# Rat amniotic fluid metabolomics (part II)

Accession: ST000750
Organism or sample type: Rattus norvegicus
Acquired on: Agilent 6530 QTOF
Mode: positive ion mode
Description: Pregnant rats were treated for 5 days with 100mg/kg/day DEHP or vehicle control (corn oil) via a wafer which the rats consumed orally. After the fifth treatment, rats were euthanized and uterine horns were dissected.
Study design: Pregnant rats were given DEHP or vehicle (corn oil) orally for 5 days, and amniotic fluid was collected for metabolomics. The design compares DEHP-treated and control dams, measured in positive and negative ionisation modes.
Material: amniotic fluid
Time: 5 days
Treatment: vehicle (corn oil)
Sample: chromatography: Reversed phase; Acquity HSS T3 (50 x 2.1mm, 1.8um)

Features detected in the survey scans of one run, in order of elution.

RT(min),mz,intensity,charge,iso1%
6.90,85.043,2.3e3,-,-
6.92,207.099,2.3e3,-,-
6.93,197.115,2.2e3,-,-
6.94,199.095,2.2e3,-,-
6.98,215.128,4.7e3,-,-
7.00,144.986,1.9e3,-,-
7.03,349.184,7.8e3,1,19
7.03,116.070,2.3e3,-,-
7.04,260.186,4.3e3,1,16
7.05,136.040,2.0e3,-,-
7.06,143.960,3.0e3,-,-
7.07,297.139,4.0e3,1,21
7.08,299.155,3.8e3,1,24
7.08,184.998,2.6e3,-,-
7.14,127.043,2.3e3,-,-
7.15,196.095,5.8e3,-,-
7.15,174.113,4.0e3,-,-
7.16,128.106,1.9e3,-,-
7.17,184.995,2.6e3,-,-
7.21,263.126,2.7e3,1,21
7.27,277.098,3.2e3,-,-
7.28,116.056,2.3e3,-,-
7.31,242.176,2.7e3,-,-
7.32,565.774,2.2e3,-,-
7.34,140.069,2.3e3,-,-
7.35,85.043,2.4e3,-,-
7.35,211.128,1.9e3,-,-
7.36,219.099,1.9e3,-,-
7.37,134.039,1.9e3,-,-
7.39,459.130,2.5e3,-,-
7.40,203.079,4.0e3,2,26
7.40,182.566,8.4e3,1,6
7.40,426.123,3.7e3,1,24
7.41,283.134,1.1e4,1,19
7.41,329.140,8.8e3,1,23
7.41,311.130,4.3e3,1,20
7.41,426.126,3.7e3,1,24
7.48,116.033,2.0e3,-,-
7.49,277.099,2.1e3,-,-
7.50,143.033,2.0e3,-,-
7.52,222.959,2.0e3,-,-
7.55,184.998,2.9e3,-,-
7.55,151.037,2.2e3,-,-
7.56,215.126,8.8e3,-,-
7.61,143.998,3.7e3,-,-
7.61,184.996,2.6e3,-,-
7.62,377.146,4.5e3,1,26
7.63,147.058,6.1e3,1,14
7.67,211.144,5.7e3,1,15
7.68,170.991,1.9e3,-,-
7.69,230.080,5.1e3,1,21
7.69,166.086,2.3e3,-,-
7.70,208.098,6.6e3,-,-
7.70,230.078,5.7e3,1,18
7.70,362.242,4.3e3,1,23
7.76,227.093,2.1e3,-,-
7.77,184.994,2.6e3,-,-
7.77,241.107,2.2e3,-,-
7.86,85.043,2.7e3,-,-
7.87,263.089,2.6e3,-,-
7.89,211.142,3.5e3,-,-
7.89,128.106,2.1e3,-,-
7.90,239.090,5.3e3,-,-
7.91,194.118,4.6e3,-,-
7.92,184.997,2.8e3,-,-
7.93,143.033,2.1e3,-,-
7.95,393.211,7.3e3,1,18
8.00,184.993,2.7e3,-,-
8.00,85.043,2.4e3,-,-
8.00,186.112,2.2e3,-,-
8.01,127.986,2.8e3,-,-
8.08,170.989,2.1e3,-,-
8.08,116.070,2.0e3,-,-
8.09,151.036,2.2e3,-,-
8.10,211.144,6.1e3,1,16
8.13,282.012,3.8e3,-,-
8.15,275.080,4.1e3,1,18
8.16,151.037,2.1e3,-,-
8.17,253.101,2.2e3,-,-
8.20,167.105,2.8e3,-,-
8.20,225.111,8.5e3,-,-
8.20,222.960,2.0e3,-,-
8.21,226.108,3.6e3,-,-
8.21,204.124,3.0e3,-,-
8.23,142.051,2.9e3,-,-
8.27,143.998,4.2e3,-,-
8.27,202.020,2.0e3,-,-
8.30,219.100,9.8e3,1,16
8.30,197.111,2.9e3,-,-
8.35,383.183,2.5e3,2,40
8.35,746.384,2.3e3,2,89
8.38,176.072,2.9e3,-,-
8.40,282.012,2.0e3,-,-
8.41,184.995,3.0e3,-,-
8.45,177.070,2.0e3,-,-
8.45,466.218,4.9e3,-,-
8.48,412.211,7.9e3,1,20
8.48,169.576,5.0e3,-,-
8.49,434.193,3.5e3,-,-
8.49,160.569,2.4e3,-,-
8.50,271.081,8.5e3,-,-
8.50,191.571,5.1e3,1,12
8.50,774.236,2.5e3,-,-
8.50,301.145,6.4e3,1,21
8.50,741.244,6.4e3,2,98
8.50,190.089,6.2e3,-,-
8.50,347.150,5.5e3,1,22
8.50,904.308,4.7e3,2,122
8.50,385.104,3.3e3,1,24
8.50,483.123,3.0e3,1,30
8.50,409.127,2.5e3,-,-
8.50,428.096,2.5e3,-,-
8.50,896.322,2.1e3,2,77
8.50,675.275,2.0e3,1,53
8.50,704.273,2.0e3,2,78
8.50,933.285,1.9e3,2,97
8.51,885.335,1.2e4,2,112
8.51,737.255,6.7e3,1,48
8.51,297.149,6.1e3,1,20
8.51,304.123,5.9e3,2,48
8.51,335.124,4.4e3,-,-
8.51,429.090,4.1e3,1,28
8.51,221.132,3.5e3,1,22
8.51,183.568,3.3e3,-,-
8.51,742.742,2.9e3,2,55
8.51,593.146,1.9e3,1,37
8.52,299.165,1.1e4,1,23
8.52,747.208,4.5e3,1,48
8.52,777.243,4.0e3,1,78
8.52,237.128,3.3e3,1,22
8.52,723.253,2.2e3,2,98
8.52,361.166,2.0e3,1,35
8.52,417.119,2.0e3,-,-
8.52,478.089,1.9e3,1,32
8.53,427.091,1.1e4,-,-
8.53,731.238,8.2e3,1,43
8.53,773.232,5.4e3,-,-
8.53,203.581,5.3e3,-,-
8.53,473.115,5.1e3,-,-
8.53,447.075,2.6e3,-,-
8.53,746.204,2.5e3,-,-
8.53,775.230,2.5e3,1,52
8.54,204.561,4.4e3,-,-
8.54,211.098,3.9e3,-,-
8.54,162.053,2.9e3,2,27
8.54,219.102,2.2e3,-,-
8.55,467.152,3.9e3,-,-
8.55,181.085,2.3e3,-,-
8.55,558.166,2.3e3,2,69
8.55,213.106,2.3e3,-,-
8.59,148.076,6.9e3,-,-
8.63,140.068,2.3e3,-,-
8.68,211.097,2.6e3,-,-
8.71,238.108,4.5e3,-,-
8.71,260.090,3.3e3,-,-
8.72,138.532,2.5e3,-,-
8.75,437.236,5.5e3,1,27
8.76,184.994,3.6e3,-,-
8.76,222.959,2.1e3,-,-
8.76,170.989,2.0e3,-,-
8.81,594.044,5.3e3,2,43
8.81,143.033,2.3e3,-,-
8.83,594.293,3.7e3,-,-
8.85,144.984,1.9e3,-,-
8.89,593.794,3.8e3,-,-
8.91,245.129,3.2e3,-,-
8.91,267.114,3.0e3,-,-
8.91,366.191,2.5e3,-,-
8.92,371.147,9.9e3,1,24
8.92,205.568,7.8e3,2,30
8.92,433.118,7.4e3,1,27
8.92,226.081,6.7e3,2,30
8.92,183.573,5.8e3,2,36
8.92,204.086,5.5e3,2,31
8.92,388.651,2.5e3,2,54
8.92,214.573,2.4e3,-,-
8.92,345.171,2.0e3,1,25
8.93,241.158,5.7e3,-,-
8.98,252.157,3.2e3,-,-
8.99,192.066,5.4e3,1,17
9.13,136.040,2.3e3,-,-
9.13,186.994,2.1e3,-,-
9.19,271.116,2.7e3,-,-
9.19,228.120,2.1e3,-,-
9.26,169.032,2.6e3,2,24
9.26,321.096,6.8e3,1,20
9.26,189.547,5.0e3,2,35
9.26,383.066,3.1e3,1,23
9.35,184.994,3.6e3,-,-
9.36,254.173,2.7e3,-,-
9.43,143.997,4.2e3,-,-
9.46,276.128,2.4e3,-,-
9.46,481.263,4.7e3,1,24
9.49,127.985,3.0e3,-,-
9.50,211.096,3.2e3,1,18
9.52,143.996,4.0e3,-,-
9.55,127.987,2.4e3,-,-
9.56,204.105,2.7e3,-,-
9.56,151.035,2.1e3,-,-
9.56,170.990,2.0e3,-,-
9.58,144.985,2.0e3,-,-
9.68,116.029,2.3e3,-,-
9.68,144.987,1.9e3,-,-
9.71,923.013,2.3e3,-,-
9.86,136.043,1.9e3,-,-
9.88,149.003,2.7e3,-,-
9.88,199.132,2.3e3,-,-
9.89,199.128,2.4e3,-,-
9.95,186.995,1.9e3,-,-
9.96,313.199,2.4e3,-,-
9.98,475.326,6.1e3,1,29
10.04,136.041,2.0e3,-,-
10.05,163.133,3.8e3,-,-
10.11,197.082,2.6e3,-,-
10.11,525.290,3.1e3,1,32
10.19,209.084,3.0e3,1,17
10.22,207.159,3.6e3,-,-
10.22,291.114,2.6e3,-,-
10.26,184.993,4.2e3,-,-
10.26,223.130,2.8e3,-,-
10.34,173.978,2.0e3,-,-
10.35,257.136,2.7e3,-,-
10.37,144.986,1.9e3,-,-
10.37,291.112,1.9e3,-,-
10.38,207.159,2.4e3,-,-
10.39,151.040,2.0e3,-,-
10.40,870.403,1.9e3,2,89
10.43,186.993,2.2e3,-,-
10.47,144.983,2.4e3,-,-
10.48,143.996,4.5e3,-,-
10.51,243.077,2.3e3,-,-
10.51,136.040,2.0e3,-,-
10.52,213.160,2.9e3,-,-
10.53,168.985,2.4e3,-,-
10.56,151.036,2.5e3,-,-
10.57,170.990,2.1e3,-,-
10.63,83.050,2.0e3,-,-
10.64,186.990,2.2e3,-,-
10.65,179.104,8.3e3,1,12
10.65,223.128,1.9e3,-,-
10.66,223.132,2.0e3,-,-
10.66,740.546,1.9e3,-,-
10.67,285.096,6.3e3,1,14
10.69,569.314,2.1e3,1,31
10.69,740.379,1.9e3,-,-
10.70,247.095,8.5e3,-,-
10.76,227.060,2.4e3,-,-
10.76,268.086,2.1e3,-,-
10.76,211.095,1.1e4,-,-
10.76,171.102,3.7e3,1,17
10.77,134.547,3.2e3,-,-
10.78,143.033,2.5e3,-,-
10.81,740.375,1.9e3,-,-
10.81,136.042,2.1e3,-,-
10.81,249.111,2.1e3,-,-
10.81,186.989,1.9e3,-,-
10.86,144.985,2.1e3,-,-
10.87,740.543,1.9e3,-,-
10.88,140.992,1.9e3,-,-
10.90,170.993,2.0e3,-,-
10.97,143.031,2.1e3,-,-
10.99,149.003,2.8e3,-,-
11.06,209.096,2.9e3,1,14
11.07,140.993,2.0e3,-,-
11.10,151.042,2.2e3,-,-
11.10,237.113,2.0e3,-,-
11.11,195.101,3.8e3,1,17
11.11,227.126,3.7e3,-,-
11.11,145.956,2.2e3,-,-
11.11,235.099,2.1e3,-,-
11.11,168.986,2.1e3,-,-
11.12,186.995,2.3e3,-,-
11.16,163.040,6.1e3,-,-
11.19,140.994,1.9e3,-,-
11.33,229.141,6.2e3,1,13
11.35,170.990,2.2e3,-,-
11.42,184.991,4.5e3,-,-
11.46,168.984,2.8e3,-,-
11.54,310.203,3.2e3,-,-
11.54,151.036,2.5e3,-,-
11.55,588.410,3.7e3,1,26
11.55,211.101,2.2e3,-,-
11.58,333.146,3.0e3,-,-
11.60,144.985,2.3e3,-,-
11.67,191.084,2.8e3,-,-
11.67,317.120,1.9e3,-,-
11.68,213.066,5.8e3,1,18
11.73,140.994,2.0e3,-,-
11.75,227.137,2.4e3,-,-
11.77,227.139,2.6e3,-,-
11.78,186.992,2.5e3,-,-
11.81,269.139,2.2e3,-,-
11.81,140.989,2.0e3,-,-
11.82,168.986,2.5e3,-,-
11.82,144.984,2.1e3,-,-
11.84,173.977,2.0e3,-,-
11.87,222.960,2.3e3,-,-
11.89,361.141,3.3e3,1,28
11.92,186.995,2.1e3,-,-
11.92,140.992,2.1e3,-,-
11.93,184.991,4.9e3,-,-
11.96,227.127,3.0e3,-,-
11.96,195.104,2.1e3,-,-
11.97,186.992,2.5e3,-,-
12.02,333.145,2.6e3,1,23
12.02,173.979,2.0e3,-,-
12.05,170.990,2.1e3,-,-
12.07,136.041,1.9e3,-,-
12.10,140.989,2.1e3,-,-
12.14,144.986,2.3e3,-,-
12.17,186.991,2.5e3,-,-
12.17,301.122,2.3e3,1,24
12.17,333.145,2.4e3,-,-
12.18,355.128,2.5e3,-,-
12.18,168.987,2.5e3,-,-
12.19,96.962,3.8e3,-,-
12.19,136.041,2.0e3,-,-
12.25,290.143,3.0e3,1,30
12.27,186.991,2.3e3,-,-
12.29,195.104,2.7e3,-,-
12.29,269.138,2.2e3,-,-
12.29,238.144,1.9e3,-,-
12.30,116.028,2.2e3,-,-
12.32,173.978,2.0e3,-,-
12.37,143.032,2.4e3,-,-
12.42,184.990,5.7e3,-,-
12.42,222.960,2.6e3,-,-
12.44,143.033,2.1e3,-,-
12.55,140.992,2.2e3,-,-
12.57,254.173,2.8e3,-,-
12.58,222.146,2.6e3,-,-
12.61,144.987,2.2e3,-,-
12.61,170.989,2.1e3,-,-
12.62,269.138,3.0e3,-,-
12.64,143.032,2.5e3,-,-
12.72,200.024,2.0e3,-,-
12.82,317.189,3.2e3,-,-
12.83,225.146,2.7e3,1,19
12.88,151.036,2.5e3,-,-
12.91,116.028,2.0e3,-,-
12.97,143.031,2.3e3,-,-
12.97,186.991,2.6e3,-,-
12.98,170.990,2.2e3,-,-
13.07,186.989,2.3e3,-,-
13.10,136.041,2.0e3,-,-
13.13,140.068,2.4e3,-,-
13.14,166.087,2.6e3,-,-
13.18,203.103,2.0e3,-,-
13.24,143.032,2.4e3,-,-
13.27,140.987,2.0e3,-,-
13.27,129.026,2.1e3,-,-
13.35,281.223,4.6e3,-,-
13.37,283.153,1.9e3,-,-
13.38,151.036,2.2e3,-,-
13.40,127.985,4.2e3,-,-
13.49,170.988,2.1e3,-,-
13.52,347.162,5.7e3,1,25
13.53,236.072,7.1e3,-,-
13.53,214.091,2.6e3,-,-
13.54,214.088,2.2e3,-,-
13.55,129.027,1.9e3,-,-
13.56,631.008,3.8e3,3,103
13.60,144.985,2.5e3,-,-
13.62,249.113,3.4e3,-,-
13.65,151.037,2.4e3,-,-
13.65,170.991,1.9e3,-,-
13.70,140.990,2.5e3,-,-
13.70,173.977,2.3e3,-,-
13.73,144.985,2.5e3,-,-
13.75,185.117,5.3e3,1,12
13.76,141.555,1.9e3,-,-
13.78,186.990,2.8e3,-,-
13.92,143.032,2.7e3,-,-
13.92,140.991,2.4e3,-,-
13.92,261.113,2.3e3,-,-
13.96,144.984,2.5e3,-,-
13.98,347.161,5.4e3,1,30
13.98,140.991,2.5e3,-,-
14.01,139.966,2.7e3,-,-
14.02,129.028,2.5e3,-,-
14.03,143.032,2.4e3,-,-
14.03,170.990,2.1e3,-,-
14.06,315.135,2.6e3,-,-
14.06,170.987,2.0e3,-,-
14.08,173.978,2.1e3,-,-
14.17,168.016,2.1e3,-,-
14.18,155.107,4.2e3,1,16
14.18,187.132,3.8e3,-,-
14.18,210.123,2.2e3,-,-
14.20,142.967,6.5e3,-,-
14.20,252.157,2.4e3,-,-
14.21,140.989,2.3e3,-,-
14.23,345.207,4.5e3,1,25
14.23,367.190,1.9e3,-,-
14.24,211.131,2.3e3,-,-
14.28,144.986,2.5e3,-,-
14.30,170.989,2.2e3,-,-
14.32,140.994,2.3e3,-,-
14.34,186.990,3.0e3,-,-
14.36,261.110,1.0e4,-,-
